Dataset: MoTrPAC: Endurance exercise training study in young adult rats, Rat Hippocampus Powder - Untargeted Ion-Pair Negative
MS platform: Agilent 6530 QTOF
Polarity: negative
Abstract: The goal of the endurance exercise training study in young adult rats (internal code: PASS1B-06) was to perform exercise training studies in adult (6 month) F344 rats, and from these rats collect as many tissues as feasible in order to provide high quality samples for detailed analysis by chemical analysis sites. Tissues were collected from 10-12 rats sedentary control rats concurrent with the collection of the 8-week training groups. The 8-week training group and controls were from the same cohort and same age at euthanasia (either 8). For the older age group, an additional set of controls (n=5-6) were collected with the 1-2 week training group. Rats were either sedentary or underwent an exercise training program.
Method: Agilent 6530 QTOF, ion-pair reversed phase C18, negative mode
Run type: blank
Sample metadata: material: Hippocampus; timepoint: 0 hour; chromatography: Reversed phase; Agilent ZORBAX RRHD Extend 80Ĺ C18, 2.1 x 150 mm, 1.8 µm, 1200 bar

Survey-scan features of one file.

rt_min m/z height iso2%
5.78 484.906 6.1e2 -
5.78 516.958 5.8e2 -
5.86 422.931 1.5e3 -
5.86 142.991 1.1e3 -
5.86 982.996 9.9e2 -
5.86 156.946 7.3e2 -
5.86 1033.986 6.1e2 -
5.88 299.008 9.2e2 -
5.88 365.919 7.4e2 -
5.88 289.884 5.9e2 -
5.89 541.070 1.7e3 -
5.89 201.958 1.6e3 -
5.89 131.946 1.5e3 -
5.89 236.971 1.4e3 -
5.89 573.969 7.6e2 -
5.91 177.914 7.3e2 -
5.92 1023.978 1.1e3 -
5.96 161.943 1.2e3 -
5.96 318.263 6.3e2 -
5.97 940.001 1.5e3 -
5.97 957.973 8.3e2 -
5.99 121.928 1.6e3 -
5.99 120.931 1.3e3 -
5.99 345.275 9.4e2 -
5.99 332.281 9.3e2 -
5.99 362.292 9.0e2 -
5.99 594.187 8.1e2 -
6.01 580.174 1.4e3 -
6.01 500.105 1.3e3 -
6.01 468.078 1.0e3 -
6.01 128.950 8.6e2 -
6.01 460.131 7.6e2 -
6.01 162.889 5.8e2 -
6.02 164.890 7.2e2 -
6.06 161.890 8.9e2 -
6.07 642.935 9.8e2 -
6.07 542.944 8.3e2 -
6.07 458.972 7.2e2 -
6.07 778.873 6.5e2 -
6.07 158.890 5.6e2 -
6.09 718.923 1.1e3 -
6.09 574.964 8.5e2 -
6.09 136.892 8.2e2 -
6.09 436.947 6.6e2 -
6.11 616.951 1.3e3 -
6.11 564.974 1.2e3 -
6.11 552.889 1.0e3 -
6.11 556.888 5.9e2 -
6.12 398.979 1.4e3 -
6.12 658.933 1.4e3 -
6.12 957.969 7.7e2 -
6.12 688.945 7.1e2 -
6.12 452.915 5.4e2 -
6.14 134.895 1.2e3 -
6.14 524.966 1.0e3 -
6.14 660.910 9.3e2 -
6.14 708.929 8.1e2 -
6.14 694.909 6.9e2 -
6.14 608.955 6.7e2 -
6.14 160.890 6.6e2 -
6.16 500.957 9.4e2 -
6.17 652.896 7.6e2 -
6.17 656.970 6.3e2 -
6.17 1039.928 6.0e2 -
6.17 750.913 5.6e2 -
6.19 482.986 1.5e3 -
6.19 236.971 1.3e3 -
6.19 742.901 1.0e3 -
6.19 547.991 7.8e2 -
6.19 760.886 7.6e2 -
6.19 806.937 7.5e2 -
6.19 526.960 6.5e2 -
6.19 484.969 5.8e2 -
6.21 578.924 9.2e2 -
6.21 678.880 7.5e2 -
6.22 734.904 9.7e2 -
6.22 612.900 8.6e2 -
6.22 570.910 7.7e2 -
6.22 638.887 7.6e2 -
6.22 790.932 5.8e2 -
6.22 496.877 5.8e2 -
6.24 656.951 1.1e3 -
6.24 581.990 1.0e3 -
6.24 606.978 8.1e2 -
6.24 870.959 7.7e2 -
6.26 599.961 9.6e2 -
6.26 578.885 8.6e2 -
6.26 392.964 8.4e2 -
6.26 758.920 7.7e2 -
6.26 477.144 5.7e2 -
6.27 592.939 1.4e3 -
6.27 696.878 8.0e2 -
6.27 347.012 7.5e2 -
6.27 510.936 7.1e2 -
6.27 966.000 5.9e2 -
6.27 864.928 5.4e2 -
6.29 682.948 1.5e3 -
6.29 558.950 1.4e3 -
6.29 116.972 8.3e2 -
6.29 532.977 8.2e2 -
